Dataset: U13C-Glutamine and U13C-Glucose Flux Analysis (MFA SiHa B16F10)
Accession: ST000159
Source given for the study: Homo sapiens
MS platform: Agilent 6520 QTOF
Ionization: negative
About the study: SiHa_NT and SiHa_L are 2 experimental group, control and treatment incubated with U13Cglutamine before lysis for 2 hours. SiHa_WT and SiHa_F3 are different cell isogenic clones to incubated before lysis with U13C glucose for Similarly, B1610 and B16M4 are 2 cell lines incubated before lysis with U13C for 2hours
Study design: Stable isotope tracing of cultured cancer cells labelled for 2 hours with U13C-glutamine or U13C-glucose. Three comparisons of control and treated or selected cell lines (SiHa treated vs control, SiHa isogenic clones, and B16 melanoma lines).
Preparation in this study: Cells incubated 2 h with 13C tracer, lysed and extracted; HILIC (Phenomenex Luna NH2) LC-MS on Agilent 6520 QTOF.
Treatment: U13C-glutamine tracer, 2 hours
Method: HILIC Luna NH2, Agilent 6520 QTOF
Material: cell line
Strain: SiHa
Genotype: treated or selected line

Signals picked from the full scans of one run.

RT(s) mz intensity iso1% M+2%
1611 264.010 1.2e3 - -
1612 492.800 1.9e3 - -
1612 193.056 1.4e3 - -
1612 474.283 1.1e3 - -
1614 373.865 1.5e3 - -
1614 657.352 1.2e3 - -
1614 715.378 1.0e3 - -
1615 345.014 2.0e3 - -
1615 374.853 1.4e3 - -
1616 195.031 1.1e3 - -
1617 607.381 2.2e3 - -
1617 268.156 1.6e3 - -
1617 175.958 1.3e3 - -
1617 685.368 1.2e3 - -
1617 673.363 1.1e3 - -
1618 581.355 1.1e3 - -
1619 564.332 1.2e3 - -
1619 176.938 1.2e3 - -
1620 196.992 1.3e3 - -
1620 609.352 1.2e3 - -
1621 413.869 1.5e3 - -
1621 682.361 1.1e3 - -
1622 318.150 1.2e3 - -
1622 171.140 1.1e3 - -
1623 669.368 1.1e3 - -
1624 643.365 1.8e3 - -
1624 519.326 1.7e3 - -
1624 315.254 1.4e3 - -
1624 645.357 1.4e3 - -
1624 715.384 1.3e3 - -
1624 462.275 1.2e3 - -
1624 659.358 1.2e3 53 89
1624 168.968 1.2e3 - -
1624 674.360 9.8e2 - -
1625 657.351 1.3e3 - -
1625 423.272 1.2e3 - -
1625 683.368 1.0e3 - -
1626 473.292 1.7e3 - -
1626 635.364 1.3e3 - -
1626 217.102 1.2e3 - -
1626 553.338 1.0e3 - -
1626 350.025 9.8e2 - -
1627 461.290 2.3e3 - -
1627 699.388 2.2e3 58 -
1627 473.289 2.0e3 - -
1627 293.177 1.7e3 - -
1627 483.302 1.1e3 - -
1628 236.177 3.1e3 - -
1628 449.289 2.9e3 - -
1628 291.063 2.5e3 - -
1628 673.369 1.4e3 - -
1628 196.994 1.4e3 - -
1628 489.293 1.4e3 - -
1628 491.300 1.3e3 - -
1628 445.288 1.0e3 - -
1629 273.102 2.9e3 - -
1629 253.023 2.9e3 - -
1629 349.025 2.7e3 - -
1629 475.302 2.3e3 - -
1629 254.906 1.4e3 - -
1629 417.269 1.2e3 - -
1629 509.312 1.1e3 - -
1629 507.300 1.1e3 - -
1630 213.079 2.5e3 - -
1630 330.994 2.3e3 - -
1630 408.990 2.2e3 - -
1630 275.880 1.8e3 - -
1630 413.833 1.7e3 - -
1630 434.289 1.3e3 - -
1630 500.658 1.1e3 - -
1631 199.171 2.0e3 - -
1631 476.305 1.2e3 - -
1631 1120.356 1.1e3 - -
1631 217.102 1.1e3 - -
1631 625.349 1.1e3 - -
1631 511.300 1.0e3 - -
1631 644.360 9.8e2 - -
1632 253.021 3.1e3 - -
1632 459.308 2.4e3 - -
1632 427.002 2.3e3 35 25
1632 235.112 1.6e3 - -
1632 701.383 1.4e3 - -
1632 435.278 1.3e3 - -
1632 380.975 1.3e3 - -
1632 313.989 9.9e2 - -
1633 416.270 3.1e3 - -
1633 325.033 2.1e3 - -
1633 525.665 1.1e3 - -
1633 228.209 1.0e3 - -
1634 514.673 3.0e3 46 -
1634 304.170 1.7e3 - -
1634 418.250 1.5e3 - -
1634 609.356 1.4e3 - -
1634 623.367 1.2e3 - -
1634 239.065 1.2e3 - -
1635 349.074 2.8e3 - -
1635 291.065 2.2e3 - -
1635 444.973 1.2e3 - -
1635 477.293 1.2e3 - -
1635 591.336 1.2e3 - -
1635 347.208 1.1e3 - -
1635 450.289 1.1e3 - -
1636 196.994 1.4e3 - -
1637 447.275 2.5e3 - -
1637 288.913 1.5e3 - -
1637 494.968 1.5e3 - -
1637 515.680 1.1e3 - -
1638 361.191 1.5e3 - -
1638 581.365 1.4e3 - -
1638 176.932 1.3e3 - -
1638 295.894 1.1e3 - -
1638 239.061 1.1e3 - -
1639 432.264 2.6e3 - -
1639 297.152 1.7e3 - -
1639 517.093 1.7e3 - -
1639 295.157 1.5e3 - -
1639 493.313 1.2e3 - -
1640 404.233 1.8e3 - -
1640 474.290 9.8e2 - -
1641 390.249 1.3e3 - -
1641 675.380 1.1e3 - -
1642 281.247 1.4e3 - -
1642 490.300 1.0e3 - -
1643 465.281 1.5e3 - -
1643 519.106 1.5e3 - -
1643 440.117 1.2e3 - -
1643 701.389 1.1e3 - -
1644 434.283 1.4e3 - -
1644 279.163 1.3e3 - -
1645 361.189 1.7e3 - -
1645 463.284 1.2e3 - -
1645 483.305 1.0e3 - -
1646 281.250 1.3e3 - -
1646 307.080 1.0e3 - -
1647 448.267 1.6e3 - -
1647 247.043 1.5e3 - -
1647 306.150 1.0e3 - -
1647 120.037 9.8e2 - -
1648 217.101 1.2e3 - -
1650 210.922 3.3e3 - -
1650 345.014 1.4e3 - -
1651 272.884 1.2e3 - -
1651 445.289 9.8e2 - -
1652 349.081 1.1e3 - -
1653 463.277 1.4e3 40 -
1653 157.124 1.3e3 - -
1654 347.092 1.3e3 - -
1655 265.006 1.2e3 - -
1655 477.287 1.1e3 - -
1658 519.110 2.6e3 40 63
1658 285.046 2.5e3 - -
1658 463.280 1.1e3 - -
1658 325.025 1.0e3 - -
1659 146.029 2.0e3 - -
1659 413.871 1.2e3 - -
1659 293.169 9.9e2 - -
1659 489.291 9.8e2 - -
1660 247.047 1.3e3 - -
1661 360.120 2.0e3 - -
1661 223.028 1.2e3 - -
1661 307.077 1.0e3 - -
1662 194.934 3.2e3 - -
1662 552.816 1.6e3 - -
1663 468.167 1.7e3 - -
1663 418.246 1.1e3 - -
1664 427.138 1.8e3 - -
1664 361.118 9.9e2 - -
1664 98.953 9.9e2 - -
1665 603.067 2.2e3 - -
1665 311.115 1.9e3 - -
1665 416.265 1.7e3 - -
1665 390.966 1.1e3 - -
1665 419.084 1.1e3 - -
1668 959.016 2.4e3 - -
1668 311.112 1.7e3 - -
1668 647.075 1.4e3 48 -
1668 569.096 1.3e3 46 -
1669 247.041 1.4e3 - -
1670 196.995 1.3e3 - -
1671 330.992 1.7e3 - -
1671 494.957 1.3e3 - -
1671 537.806 1.0e3 - -
1672 174.059 3.0e3 - -
1672 304.167 1.1e3 - -
1672 418.253 1.1e3 - -
1673 601.246 1.0e3 - -
1674 480.181 1.8e3 - -
1674 475.301 1.7e3 - -
1675 285.048 2.3e3 - -
1675 958.519 2.2e3 69 -
1675 447.275 1.6e3 - -
1675 595.772 1.1e3 - -
1677 260.919 1.2e3 - -
1677 276.880 1.2e3 - -
1678 235.111 1.2e3 - -
1679 270.884 1.8e3 - -
1679 157.123 1.3e3 - -
1679 469.206 1.1e3 - -
1680 261.128 1.6e3 - -
1680 433.139 1.2e3 - -
